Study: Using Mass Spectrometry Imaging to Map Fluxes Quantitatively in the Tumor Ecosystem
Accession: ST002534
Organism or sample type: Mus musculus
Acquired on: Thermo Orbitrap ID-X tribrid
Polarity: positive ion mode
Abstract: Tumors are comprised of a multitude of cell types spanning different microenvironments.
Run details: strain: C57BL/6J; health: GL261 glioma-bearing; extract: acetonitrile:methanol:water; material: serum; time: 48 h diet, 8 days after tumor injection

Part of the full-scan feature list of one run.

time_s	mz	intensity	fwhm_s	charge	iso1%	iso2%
264	95.049	1.1e4	38	-	-	-
264	135.117	1.1e4	38	-	-	-
264	180.053	1.1e4	8	-	-	-
264	156.138	1.0e4	29	-	-	-
264	284.295	1.0e4	21	-	-	-
264	378.212	9.8e3	29	-	-	-
264	187.126	8.7e3	48	-	-	-
264	223.152	8.2e3	19	-	-	-
266	139.050	1.8e5	29	-	-	-
266	263.196	1.2e5	11	-	-	-
266	234.077	7.2e4	25	-	-	-
266	128.071	6.5e4	36	-	-	-
266	214.253	4.9e4	34	1	22	-
266	369.009	4.7e4	11	-	-	-
266	132.106	3.8e4	29	-	-	-
266	221.092	3.4e4	15	-	-	-
266	115.075	3.1e4	27	-	-	-
266	132.108	2.4e4	6	-	-	-
266	669.180	2.4e4	34	-	-	-
266	154.084	2.3e4	13	-	-	-
266	318.191	2.3e4	21	-	-	-
266	454.265	2.0e4	21	-	-	-
266	200.165	1.8e4	27	-	-	-
266	362.217	1.6e4	25	-	-	-
266	235.050	1.6e4	8	-	-	-
266	145.985	1.4e4	42	-	-	-
266	343.190	1.4e4	8	-	-	-
266	210.134	1.1e4	17	-	-	-
266	98.060	1.1e4	23	-	-	-
266	163.087	1.0e4	10	-	-	-
266	482.363	1.0e4	17	-	-	-
268	182.102	1.3e5	11	-	-	-
268	296.170	8.6e4	8	-	-	-
268	157.061	8.4e4	21	-	-	-
268	252.163	2.8e4	13	-	-	-
268	214.180	2.5e4	42	-	-	-
268	121.966	2.5e4	34	-	-	-
268	204.087	1.6e4	15	-	-	-
268	213.123	1.5e4	53	-	-	-
268	112.039	1.3e4	25	-	-	-
268	247.166	1.2e4	42	-	-	-
268	212.128	1.2e4	21	-	-	-
268	172.097	1.2e4	42	-	-	-
268	195.088	1.2e4	36	-	-	-
268	256.263	1.0e4	25	-	-	-
268	681.484	9.7e3	15	-	-	-
268	70.065	9.3e3	19	-	-	-
268	123.102	8.2e3	15	-	-	-
270	130.061	2.5e4	13	-	-	-
270	162.112	2.1e4	17	-	-	-
270	121.040	2.1e4	27	-	-	-
270	114.055	1.2e4	34	-	-	-
270	144.066	1.1e4	17	-	-	-
270	103.956	1.0e4	13	-	-	-
272	123.093	1.3e4	27	-	-	-
274	177.069	3.6e4	17	-	-	-
274	153.066	1.2e4	17	-	-	-
276	211.980	5.6e4	15	-	-	-
276	253.007	4.4e4	15	-	-	-
276	178.086	2.3e4	13	-	-	-
276	255.005	1.9e4	11	-	-	-
276	194.022	1.9e4	9	-	-	-
276	290.002	1.4e4	13	-	-	-
276	197.058	1.2e4	11	-	-	-
276	224.113	1.0e4	11	-	-	-
276	128.107	9.7e3	23	-	-	-
276	84.044	9.3e3	28	-	-	-
279	190.107	6.5e4	44	-	-	-
279	98.984	5.5e4	19	-	-	-
279	151.058	5.2e4	13	-	-	-
279	150.061	4.4e4	13	-	-	-
279	299.109	3.6e4	9	-	-	-
279	172.040	3.3e4	11	-	-	-
279	155.010	2.7e4	19	-	-	-
279	213.978	2.5e4	15	-	-	-
279	228.036	2.4e4	15	-	-	-
279	153.068	2.3e4	11	-	-	-
279	158.020	2.2e4	17	-	-	-
279	133.035	2.1e4	9	-	-	-
279	100.022	1.8e4	13	-	-	-
279	134.031	1.6e4	11	-	-	-
279	74.060	1.6e4	84	-	-	-
279	167.085	1.3e4	13	-	-	-
279	107.063	1.3e4	11	-	-	-
279	80.024	9.3e3	23	-	-	-
281	261.144	1.2e5	11	-	-	-
281	154.072	1.1e5	15	-	-	-
281	164.092	1.0e5	34	-	-	-
281	263.151	9.1e4	11	-	-	-
281	87.026	8.4e4	13	-	-	-
281	262.148	7.9e4	11	-	-	-
281	264.154	6.8e4	11	-	-	-
281	266.075	4.3e4	11	-	-	-
281	151.096	2.4e4	15	-	-	-
281	151.056	2.3e4	15	-	-	-
281	252.119	2.2e4	9	-	-	-
281	144.138	2.2e4	15	-	-	-
281	95.024	2.0e4	9	-	-	-
281	266.161	2.0e4	9	-	-	-
281	801.205	1.6e4	9	-	-	-
